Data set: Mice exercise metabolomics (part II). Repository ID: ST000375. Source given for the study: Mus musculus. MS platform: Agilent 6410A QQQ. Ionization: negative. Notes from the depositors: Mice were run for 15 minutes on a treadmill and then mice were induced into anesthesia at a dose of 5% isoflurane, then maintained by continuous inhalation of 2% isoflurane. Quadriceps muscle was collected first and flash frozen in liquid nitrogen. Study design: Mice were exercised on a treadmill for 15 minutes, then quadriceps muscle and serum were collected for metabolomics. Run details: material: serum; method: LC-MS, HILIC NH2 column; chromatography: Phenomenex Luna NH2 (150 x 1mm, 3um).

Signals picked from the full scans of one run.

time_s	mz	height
1548	249.040	1.5e3
1549	249.044	1.6e3
1550	137.944	1.1e3
1550	313.915	1.1e3
1550	216.925	1.0e3
1550	275.114	9.8e2
1551	366.893	1.3e3
1551	294.893	1.1e3
1551	196.999	7.4e2
1552	193.061	1.6e3
1552	380.911	1.2e3
1552	248.982	1.2e3
1553	157.127	1.4e3
1554	254.967	1.1e3
1554	316.888	7.7e2
1555	518.854	1.3e3
1556	152.945	1.3e3
1556	370.871	1.0e3
1556	168.970	1.0e3
1558	138.949	1.2e3
1558	121.034	1.0e3
1558	442.872	9.2e2
1559	176.988	1.7e3
1559	272.892	1.7e3
1559	138.946	1.5e3
1559	261.064	9.6e2
1559	188.948	8.7e2
1559	476.847	8.2e2
1559	334.151	7.9e2
1559	235.002	7.3e2
1562	122.975	1.6e3
1562	254.963	1.4e3
1562	209.072	1.1e3
1562	500.841	7.5e2
1563	395.877	1.3e3
1564	358.886	1.6e3
1564	414.879	1.5e3
1564	272.888	1.4e3
1564	352.863	1.3e3
1564	294.896	1.2e3
1564	289.917	9.3e2
1564	235.930	7.7e2
1566	439.881	1.2e3
1566	121.033	9.0e2
1566	339.039	8.2e2
1567	209.939	1.6e3
1567	276.938	1.2e3
1567	94.986	1.0e3
1568	397.870	1.5e3
1568	254.913	1.4e3
1568	275.111	9.8e2
1568	256.241	8.2e2
1568	456.832	7.7e2
1569	517.857	8.7e2
1570	192.075	7.5e2
1571	196.909	1.3e3
1571	195.039	8.2e2
1573	141.022	1.4e3
1573	395.872	1.3e3
1573	177.050	1.3e3
1573	275.116	8.8e2
1573	312.989	8.5e2
1573	155.065	8.0e2
1574	331.925	8.1e2
1574	520.848	7.5e2
1574	138.976	7.4e2
1575	249.047	1.4e3
1575	283.270	1.3e3
1575	370.875	1.2e3
1576	209.076	1.1e3
1577	260.926	1.3e3
1577	442.874	9.1e2
1577	727.999	8.3e2
1578	366.898	1.1e3
1578	316.895	8.0e2
1579	122.975	1.6e3
1579	168.968	1.1e3
1579	289.916	7.8e2
1580	290.906	1.0e3
1580	297.033	7.8e2
1581	412.833	9.7e2
1581	312.987	7.7e2
1583	196.910	1.6e3
1583	253.026	1.5e3
1583	325.028	8.4e2
1583	350.865	8.0e2
1584	274.888	1.5e3
1584	115.082	8.6e2
1585	318.892	1.4e3
1585	176.984	1.3e3
1585	254.966	1.2e3
1586	157.130	1.1e3
1587	272.889	1.2e3
1589	311.914	1.4e3
1589	356.996	8.2e2
1589	196.997	7.3e2
1590	157.128	1.2e3
1590	398.868	1.0e3
1590	290.904	1.0e3
1591	316.890	9.0e2
1592	332.918	1.4e3
1592	276.934	1.2e3
1592	143.112	8.2e2
1593	275.112	7.6e2
1594	176.938	1.7e3
1594	253.028	1.5e3
1594	276.938	1.2e3
1594	195.944	7.6e2
1595	313.913	1.2e3
1596	253.026	1.8e3
1597	313.916	9.4e2
1598	216.928	7.3e2
1600	137.943	1.3e3
1600	121.034	7.4e2
1601	272.891	1.4e3
1601	293.899	1.1e3
1601	171.143	7.4e2
1602	380.910	1.4e3
1602	358.887	1.3e3
1602	439.879	1.0e3
1603	155.068	9.6e2
1603	503.287	8.3e2
1604	177.047	1.4e3
1604	122.977	1.4e3
1604	94.987	9.4e2
1604	529.298	7.6e2
1605	314.913	1.6e3
1605	366.895	1.0e3
1605	316.894	7.7e2
1606	254.966	1.0e3
1606	473.287	9.9e2
1606	491.277	7.8e2
1606	271.089	7.6e2
1607	505.275	7.4e2
1609	270.895	9.3e2
1609	254.963	9.2e2
1611	196.913	1.5e3
1611	390.261	1.4e3
1611	315.260	9.8e2
1611	126.912	8.6e2
1611	234.008	8.1e2
1612	275.115	1.2e3
1612	475.307	1.2e3
1612	463.277	9.9e2
1612	347.214	8.3e2
1612	661.375	8.3e2
1612	609.352	8.0e2
1612	635.367	7.8e2
1612	705.997	7.7e2
1612	513.295	7.5e2
1613	459.313	1.4e3
1613	138.947	1.0e3
1613	261.132	8.2e2
1613	470.265	7.9e2
1613	343.081	7.6e2
1614	271.094	9.2e2
1614	278.161	7.8e2
1614	609.363	7.7e2
1614	529.290	7.3e2
1615	253.026	1.7e3
1615	432.274	9.5e2
1615	515.291	9.3e2
1615	235.115	8.0e2
1616	177.050	1.8e3
1616	192.077	1.4e3
1616	489.296	1.3e3
1616	394.982	1.2e3
1616	406.253	9.9e2
1616	311.914	9.8e2
1616	450.294	9.1e2
1616	407.278	8.3e2
1617	444.982	1.9e3
1617	380.983	1.8e3
1617	581.377	1.6e3
1617	503.282	1.5e3
1617	505.279	1.2e3
1617	274.061	1.0e3
1617	199.178	1.0e3
1617	488.294	9.4e2
1617	599.380	9.1e2
1617	418.258	8.3e2
1617	637.354	7.7e2
1618	494.974	1.8e3
1618	430.979	1.3e3
1618	423.282	1.2e3
1618	475.302	1.2e3
1618	304.177	1.1e3
1618	327.030	9.1e2
1618	513.303	8.6e2
1618	435.288	8.5e2
1619	607.387	1.6e3
1619	444.977	1.5e3
1619	544.971	1.2e3
1619	515.285	1.2e3
1619	465.292	1.1e3
1619	480.978	9.6e2
1619	499.296	8.4e2
1619	363.210	8.3e2
1620	594.969	1.5e3
1620	230.993	8.9e2
1620	211.072	8.9e2
1620	530.975	7.4e2
1621	644.964	1.4e3
1621	461.290	1.3e3
1621	377.092	1.3e3
1621	121.036	1.2e3
1621	435.282	9.7e2
1621	448.272	9.0e2
1621	444.247	8.7e2
1622	176.936	1.2e3
1622	235.188	1.2e3
1622	211.939	1.1e3
1622	254.915	1.0e3
1623	416.275	1.7e3
1623	581.370	1.3e3
1623	253.222	1.2e3
1623	505.291	1.0e3
1623	491.281	7.4e2
1623	291.107	7.4e2
1624	241.225	1.2e3
1624	501.272	1.1e3
1624	117.005	9.6e2
1625	461.296	1.5e3
1625	293.185	1.4e3
1625	361.199	1.2e3
1625	635.363	1.1e3
1626	268.909	9.3e2
1626	488.287	8.6e2
1626	470.260	7.3e2
1627	473.292	1.5e3
1627	284.275	1.1e3
1627	326.033	9.4e2
1627	485.277	7.9e2
1628	235.119	1.1e3
1628	463.285	1.1e3
1628	432.272	9.7e2
1629	489.291	1.5e3
1629	341.042	9.1e2
1629	361.195	8.9e2
1629	133.006	7.4e2
1629	519.284	7.4e2
1630	447.280	1.8e3
1630	275.117	1.4e3
1630	261.135	1.1e3
1630	448.279	9.3e2
1630	271.097	8.6e2
1631	475.309	1.0e3
1631	341.037	9.5e2
1631	259.929	8.1e2
1631	334.156	7.9e2
1631	663.367	7.8e2
1631	225.086	7.3e2
1632	143.115	1.8e3
1632	233.102	7.5e2
1633	1013.878	1.2e3
1633	473.289	1.1e3
1634	489.284	1.4e3
1634	581.371	1.2e3
1634	366.893	1.1e3
1634	197.002	1.1e3
1634	241.223	9.3e2
1634	205.065	7.2e2
1635	345.097	8.3e2
1636	141.021	9.1e2
1637	235.191	1.1e3
1637	132.944	9.7e2
1637	444.250	8.1e2
1638	275.112	1.4e3
1638	335.912	1.0e3
1638	234.007	9.4e2
1638	297.830	8.2e2
1638	505.285	8.1e2
1638	284.279	7.5e2
1639	341.115	1.2e3
1639	176.938	1.0e3
1640	177.047	1.8e3
1640	248.054	1.2e3
1640	217.107	8.0e2
1641	326.037	1.2e3
1641	211.071	8.2e2
1642	280.995	1.3e3
1642	175.171	8.0e2
1643	171.146	1.4e3
1643	290.914	9.7e2
1644	310.912	1.3e3
1644	330.986	1.0e3
1644	230.991	7.5e2
1644	430.983	7.5e2
1645	250.989	1.2e3
1645	341.120	9.8e2
1646	176.934	8.4e2
1646	241.226	8.1e2
1646	181.000	7.9e2
1647	156.958	1.6e3
1647	417.081	1.5e3
1648	274.062	9.8e2
1648	230.926	8.4e2
1648	211.940	8.0e2
1649	257.933	1.1e3
1649	432.268	9.1e2
1649	435.281	7.5e2
1650	489.286	1.1e3
1650	475.303	9.9e2
1650	327.031	8.9e2
1650	198.963	8.8e2
1651	214.920	1.3e3
1651	196.999	9.8e2
1651	265.041	9.3e2
1651	635.363	8.7e2
1652	487.287	1.3e3
1652	263.065	1.0e3
1652	361.197	8.0e2
1652	138.948	7.8e2
1653	195.041	1.0e3
1653	366.897	1.0e3
1653	280.991	8.9e2
1653	170.840	8.2e2
1653	225.086	7.5e2
1653	448.270	7.4e2
1654	235.188	1.1e3
1654	396.871	8.5e2
1654	235.115	7.8e2
1655	364.896	1.4e3
1655	310.909	1.4e3
1656	141.020	1.1e3
1656	98.956	7.8e2
1657	515.286	8.2e2
1658	261.133	1.0e3
1658	694.960	1.0e3
1658	416.270	8.8e2
1659	192.074	1.2e3
1659	275.119	1.1e3
1659	330.986	1.0e3
1659	318.156	9.3e2
1659	234.008	8.0e2
1660	311.914	7.4e2
1661	330.923	1.0e3
1661	211.938	9.2e2
1661	133.005	8.5e2
1661	327.031	8.2e2
1662	265.153	1.8e3
1662	280.993	1.1e3
1663	341.118	1.1e3
1663	337.909	9.2e2
1663	198.965	7.8e2
1665	607.379	8.4e2
1665	503.282	8.3e2
1665	396.873	7.9e2
1666	211.072	1.0e3
1666	289.917	9.3e2
1667	271.094	1.2e3
1667	341.037	7.5e2
1668	230.923	9.4e2
1668	380.986	7.3e2
1669	312.914	1.7e3
1669	291.105	8.9e2
1670	503.276	9.4e2
1671	361.191	8.1e2
1671	117.003	8.0e2
1673	209.072	1.4e3
1673	174.067	1.2e3
1674	275.115	1.3e3
1674	195.043	1.3e3
1674	250.987	9.2e2
1674	286.107	7.7e2
1674	235.117	7.7e2
1674	259.927	7.7e2
1675	212.935	8.1e2
1676	280.992	1.2e3
1676	251.102	1.1e3
1676	265.038	1.0e3
1677	341.119	1.2e3
1677	1031.978	9.8e2
1677	117.006	8.3e2
1677	503.286	8.0e2
1677	327.026	7.6e2
1678	248.058	1.1e3
1678	261.137	1.1e3
1678	327.022	8.6e2
1680	196.912	1.1e3
1681	171.145	1.8e3
1681	241.224	8.3e2
1682	253.027	1.2e3
1682	141.023	1.2e3
1683	133.005	1.1e3
1683	330.979	1.1e3
1683	444.985	8.4e2
1683	432.268	8.4e2
1683	473.288	7.8e2
1683	727.996	7.6e2
1685	318.154	8.8e2
1686	174.065	1.5e3
1687	449.296	1.0e3
1687	326.036	8.9e2
1688	286.105	8.0e2
1688	195.915	7.9e2
1688	287.114	7.6e2
1689	233.001	1.8e3
1689	494.976	9.4e2
1689	172.837	8.3e2
